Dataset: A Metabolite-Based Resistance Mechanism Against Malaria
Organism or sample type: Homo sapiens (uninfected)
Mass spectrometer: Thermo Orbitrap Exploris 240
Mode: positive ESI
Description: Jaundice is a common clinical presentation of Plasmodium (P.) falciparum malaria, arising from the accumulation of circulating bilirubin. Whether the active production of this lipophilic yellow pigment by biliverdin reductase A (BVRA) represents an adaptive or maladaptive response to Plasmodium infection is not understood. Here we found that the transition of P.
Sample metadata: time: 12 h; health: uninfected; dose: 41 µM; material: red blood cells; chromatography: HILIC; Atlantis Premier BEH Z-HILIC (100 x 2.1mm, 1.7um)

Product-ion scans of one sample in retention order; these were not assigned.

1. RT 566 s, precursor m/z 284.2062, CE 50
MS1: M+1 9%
67.428	100
68.721	79
68.776	86
89.767	88
89.876	89
213.718	85

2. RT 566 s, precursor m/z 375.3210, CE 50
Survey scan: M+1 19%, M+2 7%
51.327	79
61.227	74
80.727	84
94.211	100
108.202	86
132.136	81
139.901	80
171.195	73

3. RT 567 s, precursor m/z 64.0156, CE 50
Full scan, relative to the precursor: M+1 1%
40.538	83
43.153	82
43.299	96
43.638	86
47.763	84
50.656	83
56.103	100
57.344	92
57.758	83
58.925	82

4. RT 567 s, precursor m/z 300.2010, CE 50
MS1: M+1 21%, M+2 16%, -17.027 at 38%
53.174	83
54.300	84
56.016	89
59.485	86
89.061	100
204.925	84

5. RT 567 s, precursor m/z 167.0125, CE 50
41.455	38
46.332	40
49.723	37
67.572	40
74.950	39
75.230	39
82.817	41
84.960	100
118.819	42

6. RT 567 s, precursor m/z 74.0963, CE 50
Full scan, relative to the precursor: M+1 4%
46.065	10
74.096	100

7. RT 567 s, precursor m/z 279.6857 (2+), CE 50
60.081	8
67.054	5
70.065	19
84.081	28
120.081	22
138.091	5
183.149	20
206.152	48
279.686	100
306.218	19

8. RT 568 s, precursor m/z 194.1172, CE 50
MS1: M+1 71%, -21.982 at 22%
58.065	34
107.050	27
135.044	100
194.117	65

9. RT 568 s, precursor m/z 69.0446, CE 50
62.329	12
69.045	100

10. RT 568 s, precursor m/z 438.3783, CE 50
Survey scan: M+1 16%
51.491	85
66.195	80
67.116	85
71.610	84
97.140	85
274.399	83
334.682	100

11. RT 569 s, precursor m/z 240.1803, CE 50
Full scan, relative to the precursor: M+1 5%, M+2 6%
90.928	77
100.941	100
109.465	88

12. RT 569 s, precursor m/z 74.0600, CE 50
46.065	100
74.060	5

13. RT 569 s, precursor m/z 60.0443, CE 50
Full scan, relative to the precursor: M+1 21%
42.034	2
43.018	36
50.442	1
60.044	100

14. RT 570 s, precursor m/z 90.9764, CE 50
58.443	85
65.322	100

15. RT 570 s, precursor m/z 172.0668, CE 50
60.056	47
77.027	100
109.101	64
122.936	44
143.169	38

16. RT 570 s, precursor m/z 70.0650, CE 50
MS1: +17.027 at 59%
44.192	19
70.065	100

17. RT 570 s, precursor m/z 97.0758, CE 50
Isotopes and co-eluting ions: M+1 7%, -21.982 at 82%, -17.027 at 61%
70.942	9
97.076	100

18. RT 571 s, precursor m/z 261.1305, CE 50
58.099	61
261.127	100

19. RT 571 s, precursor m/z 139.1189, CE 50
42.034	5
70.065	5
92.110	11
97.076	8
98.096	9
111.092	14
121.039	4
139.123	100

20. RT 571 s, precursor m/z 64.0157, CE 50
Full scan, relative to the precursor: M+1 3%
41.728	100

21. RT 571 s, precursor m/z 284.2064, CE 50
53.244	28
183.946	27
239.106	100

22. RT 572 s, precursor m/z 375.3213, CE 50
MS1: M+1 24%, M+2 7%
54.908	84
88.102	100
89.875	86
369.013	91

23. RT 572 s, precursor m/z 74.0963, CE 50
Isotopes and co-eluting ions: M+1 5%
46.065	11
74.096	100

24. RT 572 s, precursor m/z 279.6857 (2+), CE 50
60.081	9
67.054	7
70.065	18
84.081	25
120.081	27
183.149	25
206.152	48
240.170	7
279.686	100
306.217	20

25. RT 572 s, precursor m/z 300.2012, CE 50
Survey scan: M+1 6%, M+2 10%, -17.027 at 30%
50.657	81
70.546	86
70.809	100
82.562	80
93.303	84
104.620	90
112.614	88
146.841	93
158.751	87

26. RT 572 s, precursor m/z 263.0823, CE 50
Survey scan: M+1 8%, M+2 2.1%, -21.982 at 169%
60.276	25
263.084	100

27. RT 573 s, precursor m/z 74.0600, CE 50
46.065	100
74.060	7

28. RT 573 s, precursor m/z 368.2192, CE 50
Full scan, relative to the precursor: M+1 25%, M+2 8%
82.076	89
112.952	82
266.129	100
295.764	91

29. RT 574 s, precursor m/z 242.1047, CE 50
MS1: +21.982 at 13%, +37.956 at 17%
70.065	7
78.106	6
84.080	6
88.076	14
100.096	6
108.993	6
122.884	6
132.121	20
210.968	8
242.105	100

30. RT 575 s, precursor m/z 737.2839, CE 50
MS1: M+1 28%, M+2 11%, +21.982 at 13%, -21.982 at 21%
157.133	4
261.088	100

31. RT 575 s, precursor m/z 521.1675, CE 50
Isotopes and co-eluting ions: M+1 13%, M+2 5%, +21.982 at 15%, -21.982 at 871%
177.181	2
261.088	8
283.070	100
283.110	3

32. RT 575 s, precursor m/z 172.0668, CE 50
60.057	32
67.054	10
77.027	100
78.036	25
107.066	17
109.102	17
172.067	10

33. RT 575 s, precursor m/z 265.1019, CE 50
50.447	6
57.233	6
62.764	7
79.765	6
106.719	6
109.293	6
112.057	7
114.072	17
133.659	6
247.092	100

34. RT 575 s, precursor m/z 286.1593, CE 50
52.947	37
64.154	37
241.103	100

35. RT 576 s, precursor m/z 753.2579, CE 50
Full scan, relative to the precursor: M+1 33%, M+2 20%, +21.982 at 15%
277.061	100
295.060	2
318.078	4
515.153	14

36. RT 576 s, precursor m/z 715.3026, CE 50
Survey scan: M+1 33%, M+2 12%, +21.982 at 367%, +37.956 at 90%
88.076	5
112.100	2
131.118	11
152.038	4
239.106	100

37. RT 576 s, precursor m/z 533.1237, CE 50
234.969	2
264.979	4
293.010	6
295.026	100
336.053	7
533.126	5

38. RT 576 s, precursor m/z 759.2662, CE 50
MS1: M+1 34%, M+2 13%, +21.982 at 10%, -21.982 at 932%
261.089	9
283.070	100
283.110	2

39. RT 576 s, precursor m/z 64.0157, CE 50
44.101	100

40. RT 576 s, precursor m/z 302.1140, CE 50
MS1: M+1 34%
53.188	80
54.659	83
61.940	100
65.238	89
69.164	87
84.829	83
159.440	78
231.842	99

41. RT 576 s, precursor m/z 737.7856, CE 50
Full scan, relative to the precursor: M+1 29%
157.133	5
261.088	100
262.091	6

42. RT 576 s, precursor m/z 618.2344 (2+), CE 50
164.515	24
185.695	30
261.089	100
1063.258	34

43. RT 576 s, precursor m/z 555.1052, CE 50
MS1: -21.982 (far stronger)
62.597	7
84.372	9
112.749	8
117.262	9
172.757	8
180.015	7
229.572	8
267.537	8
317.009	100
333.823	8

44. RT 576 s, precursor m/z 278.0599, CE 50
60.175	97
74.811	100
258.984	97

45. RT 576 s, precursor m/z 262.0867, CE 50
85.084	23
110.973	18
158.137	100

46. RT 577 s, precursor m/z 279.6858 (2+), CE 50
60.081	8
67.054	7
70.065	16
84.081	28
120.081	19
138.091	7
183.149	14
206.152	42
279.686	100
306.218	11

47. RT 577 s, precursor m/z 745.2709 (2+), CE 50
193.059	14
197.714	14
228.435	21
249.238	15
261.088	100
277.060	34
507.171	30

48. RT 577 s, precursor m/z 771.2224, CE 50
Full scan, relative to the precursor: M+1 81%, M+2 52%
264.979	4
293.012	4
295.025	100
336.052	3
533.123	23

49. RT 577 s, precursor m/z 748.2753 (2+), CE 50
261.088	97
283.070	100
325.748	20
371.976	20
1067.592	19
1413.055	21

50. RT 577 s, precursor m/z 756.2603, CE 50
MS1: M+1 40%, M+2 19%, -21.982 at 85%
166.124	35
176.134	34
261.085	40
277.062	83
278.064	57
279.060	100
283.068	68
388.030	39

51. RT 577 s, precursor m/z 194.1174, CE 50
135.043	100
148.009	18
159.418	20
194.118	82

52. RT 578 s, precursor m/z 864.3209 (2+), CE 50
261.087	100
277.061	52
336.947	5
499.186	12
609.352	7
1100.954	7

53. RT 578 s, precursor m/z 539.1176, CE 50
128.095	13
270.971	9
299.006	10
301.018	100
301.058	8
342.043	6
507.837	4
539.120	16

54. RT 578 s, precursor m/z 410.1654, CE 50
70.892	19
81.024	16
96.012	17
99.104	17
168.972	17
225.100	19
239.106	100

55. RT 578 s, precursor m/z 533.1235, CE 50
212.870	4
267.972	4
295.028	4
296.025	48
297.021	48
298.022	100
336.889	4
337.052	4
339.049	7
363.291	3

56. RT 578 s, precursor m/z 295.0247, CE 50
57.356	9
71.659	9
114.827	8
211.871	10
293.010	13
295.027	100

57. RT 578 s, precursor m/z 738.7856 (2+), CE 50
157.134	4
261.088	100
262.091	32
263.085	14

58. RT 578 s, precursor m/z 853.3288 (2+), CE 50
239.106	100
273.215	7
277.061	57
325.100	6
515.154	18
607.991	7
1452.899	8
1691.976	6

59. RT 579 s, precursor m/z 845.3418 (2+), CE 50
198.239	10
233.004	10
239.107	100
261.087	77
339.672	10
499.180	13
563.973	11

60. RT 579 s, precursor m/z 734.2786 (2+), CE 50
239.106	100
277.053	72
295.063	13
318.079	10
515.153	65
516.153	9
716.943	9
750.226	10
1188.822	9
1434.449	9

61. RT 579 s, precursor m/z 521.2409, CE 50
81.383	10
94.235	13
143.895	11
245.176	11
283.070	100

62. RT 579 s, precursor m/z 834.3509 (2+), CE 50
164.257	9
239.106	100
830.897	10

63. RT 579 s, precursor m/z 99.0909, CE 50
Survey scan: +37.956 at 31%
42.808	100
44.809	92
47.009	86
61.392	81
62.485	78
75.357	89

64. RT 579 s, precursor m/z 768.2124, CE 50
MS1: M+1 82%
125.109	31
134.180	26
157.132	35
262.007	88
292.026	97
293.026	69
500.105	34
530.123	100
736.218	27
755.759	26

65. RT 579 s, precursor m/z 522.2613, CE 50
316.880	72
359.140	91
401.029	85
515.577	100

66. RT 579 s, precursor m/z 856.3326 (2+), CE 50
166.009	19
177.491	18
261.088	100
821.485	19
861.410	20
987.155	20
1448.536	19

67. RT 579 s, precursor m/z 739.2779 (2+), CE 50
157.133	6
261.088	100
262.091	18
263.085	41

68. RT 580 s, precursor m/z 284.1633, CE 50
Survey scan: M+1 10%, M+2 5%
131.118	31
239.106	26
240.109	96
241.102	100

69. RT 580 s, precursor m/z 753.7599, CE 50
277.061	100
277.102	2
278.065	6
515.149	7

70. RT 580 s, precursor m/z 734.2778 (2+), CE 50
167.707	13
203.453	15
239.107	100
240.108	21
249.808	11
277.052	57
278.057	17
336.211	12
515.152	47
516.152	16

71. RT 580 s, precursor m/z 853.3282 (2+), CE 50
239.106	100
240.108	11
277.063	47
278.064	13
279.059	12
373.349	10
391.432	9
487.858	10
526.230	12
1009.416	11

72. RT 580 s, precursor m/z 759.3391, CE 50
124.166	5
130.963	5
239.106	9
261.089	15
283.070	100
288.719	5
356.885	5
397.445	6
541.399	5

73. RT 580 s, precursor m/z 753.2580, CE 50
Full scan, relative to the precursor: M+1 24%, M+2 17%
277.061	100
295.064	2
515.151	10

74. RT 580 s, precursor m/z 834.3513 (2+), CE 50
197.865	12
232.938	10
239.106	100
240.109	13
241.104	22
475.065	9
1476.995	11

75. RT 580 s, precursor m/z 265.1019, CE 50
72.978	4
112.057	5
114.073	15
247.092	100
247.122	8

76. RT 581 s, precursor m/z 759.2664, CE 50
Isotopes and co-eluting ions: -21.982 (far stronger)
177.941	7
239.107	16
240.889	6
250.797	6
261.088	14
283.070	100
586.557	7
598.596	8

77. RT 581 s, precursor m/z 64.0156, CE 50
55.897	100

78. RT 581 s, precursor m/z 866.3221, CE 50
261.088	100
266.736	23
277.063	35
636.648	23
714.812	21

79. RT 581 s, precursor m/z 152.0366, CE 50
42.034	25
56.032	8
70.065	100
109.978	8
152.037	93

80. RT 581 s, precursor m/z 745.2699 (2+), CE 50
161.085	20
200.532	19
207.905	21
227.817	19
228.238	19
261.087	100
277.062	54
507.168	36
921.914	23

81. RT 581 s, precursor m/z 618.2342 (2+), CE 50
136.068	43
148.908	42
155.675	47
187.553	45
261.087	100
286.319	53
381.831	44
464.325	45
485.090	44

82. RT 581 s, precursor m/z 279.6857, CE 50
58.065	100
70.065	46
84.081	60
120.081	59
183.148	55
206.152	96

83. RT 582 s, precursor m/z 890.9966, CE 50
147.193	76
216.562	100
221.868	85
336.771	98

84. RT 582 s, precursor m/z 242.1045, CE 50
70.065	63
84.081	39
88.076	75
97.061	33
100.000	37
112.099	33
131.118	100
133.124	55
133.167	36
143.118	38

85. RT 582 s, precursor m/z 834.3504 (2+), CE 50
239.106	100
241.103	24
290.076	24
316.516	22
350.743	23
436.486	25
713.505	25
1371.662	26
1634.595	26

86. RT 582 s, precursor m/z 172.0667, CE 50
60.057	69
65.950	29
77.027	100
150.407	27
150.422	23
155.760	25

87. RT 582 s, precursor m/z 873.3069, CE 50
180.502	16
192.488	14
215.041	16
277.062	100
455.250	14

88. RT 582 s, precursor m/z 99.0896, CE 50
44.125	76
45.671	69
54.905	93
67.138	78
88.975	100

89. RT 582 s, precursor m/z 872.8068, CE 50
100.841	10
119.721	12
122.403	9
277.062	100
339.957	10
341.553	10

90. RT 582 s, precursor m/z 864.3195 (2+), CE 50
169.128	6
256.484	6
261.087	100
261.119	8
277.062	55
424.343	5
499.187	8
532.439	6
961.475	7

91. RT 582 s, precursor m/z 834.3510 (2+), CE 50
239.106	100
240.110	17
241.102	17
294.264	12
430.643	11
613.864	13
1073.140	12
1476.956	14
1600.050	15

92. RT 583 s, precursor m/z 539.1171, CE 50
91.909	4
128.095	15
270.974	8
284.146	4
299.002	8
301.019	100
420.397	5
465.563	4
539.116	12

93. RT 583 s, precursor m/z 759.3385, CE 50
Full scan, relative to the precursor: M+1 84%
79.898	22
179.824	20
239.106	100
283.070	63
284.073	55

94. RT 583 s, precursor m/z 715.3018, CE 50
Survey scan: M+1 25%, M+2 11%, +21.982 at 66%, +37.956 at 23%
88.076	4
131.118	11
152.037	3
239.106	100

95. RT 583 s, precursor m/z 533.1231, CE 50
234.968	3
264.978	3
293.010	5
295.025	100
336.052	6
533.124	5

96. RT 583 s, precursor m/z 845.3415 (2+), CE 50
150.449	10
211.043	9
239.106	100
255.299	11
261.088	65
301.682	10
392.529	9
499.182	12
855.702	11
1451.480	11

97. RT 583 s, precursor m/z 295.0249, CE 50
56.085	8
162.957	8
196.781	10
293.013	10
295.025	100

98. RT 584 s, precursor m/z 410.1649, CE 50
83.185	47
134.766	57
201.715	52
228.420	89
239.105	100
394.282	47

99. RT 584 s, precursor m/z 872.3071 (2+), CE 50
223.969	9
250.553	11
277.062	100
961.190	9
1091.472	12
1327.774	14

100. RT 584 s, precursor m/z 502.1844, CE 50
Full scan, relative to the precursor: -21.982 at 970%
174.108	13
239.107	30
246.095	100
247.094	14
256.730	14
261.088	50
262.090	68
263.085	30
264.089	47
282.349	15

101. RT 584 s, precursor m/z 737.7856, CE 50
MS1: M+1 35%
157.133	4
261.088	100
262.091	6

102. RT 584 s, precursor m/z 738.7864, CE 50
157.133	5
261.088	100
262.091	35
263.084	13

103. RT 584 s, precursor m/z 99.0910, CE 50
42.801	81
48.737	100
58.628	91
70.488	81
93.536	86

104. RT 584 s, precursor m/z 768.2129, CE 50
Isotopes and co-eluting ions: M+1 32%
115.137	24
157.133	32
262.007	57
292.026	100
293.024	60
490.536	25
530.120	74

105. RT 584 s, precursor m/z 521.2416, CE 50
90.821	9
94.237	7
119.421	9
217.505	8
228.431	13
283.070	100

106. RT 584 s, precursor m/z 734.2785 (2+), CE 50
176.062	14
187.779	14
223.353	13
239.106	100
277.053	47
491.870	14
515.153	57
516.155	30
927.771	16
1338.121	17

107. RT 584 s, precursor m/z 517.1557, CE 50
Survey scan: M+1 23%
57.026	43
199.826	49
279.058	86
280.063	100
434.758	53

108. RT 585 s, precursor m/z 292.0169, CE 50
57.079	31
64.965	33
262.008	100

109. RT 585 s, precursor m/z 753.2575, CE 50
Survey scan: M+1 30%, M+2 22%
277.061	100
295.062	4
318.079	3
515.151	15

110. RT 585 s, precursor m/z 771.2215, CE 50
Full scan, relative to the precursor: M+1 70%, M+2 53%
263.000	2
264.980	4
293.010	6
295.025	100
336.052	5
533.123	22

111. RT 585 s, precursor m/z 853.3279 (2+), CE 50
221.326	15
237.403	17
239.107	100
277.061	55
306.749	15
515.154	19
560.745	17
719.707	18

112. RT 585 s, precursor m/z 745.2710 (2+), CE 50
261.089	100
277.063	35
422.649	20
984.141	23

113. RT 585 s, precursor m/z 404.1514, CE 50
186.864	62
236.280	58
239.105	100
305.870	61
339.912	66

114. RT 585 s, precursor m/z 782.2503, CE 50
186.879	31
261.088	44
283.070	100
327.228	35

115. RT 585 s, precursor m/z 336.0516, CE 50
60.554	100
80.223	77
154.301	95
249.717	86
290.309	92

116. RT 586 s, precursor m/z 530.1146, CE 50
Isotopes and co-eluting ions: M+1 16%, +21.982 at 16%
125.108	15
127.123	14
157.134	54
178.932	17
233.975	20
251.987	26
262.007	100
292.022	52
293.026	65
448.145	23

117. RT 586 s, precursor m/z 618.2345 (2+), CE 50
170.938	77
261.090	100
997.075	87
1217.039	86

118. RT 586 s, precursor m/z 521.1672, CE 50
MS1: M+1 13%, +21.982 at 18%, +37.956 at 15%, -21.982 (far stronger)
261.087	6
283.070	100
283.111	4
487.535	3
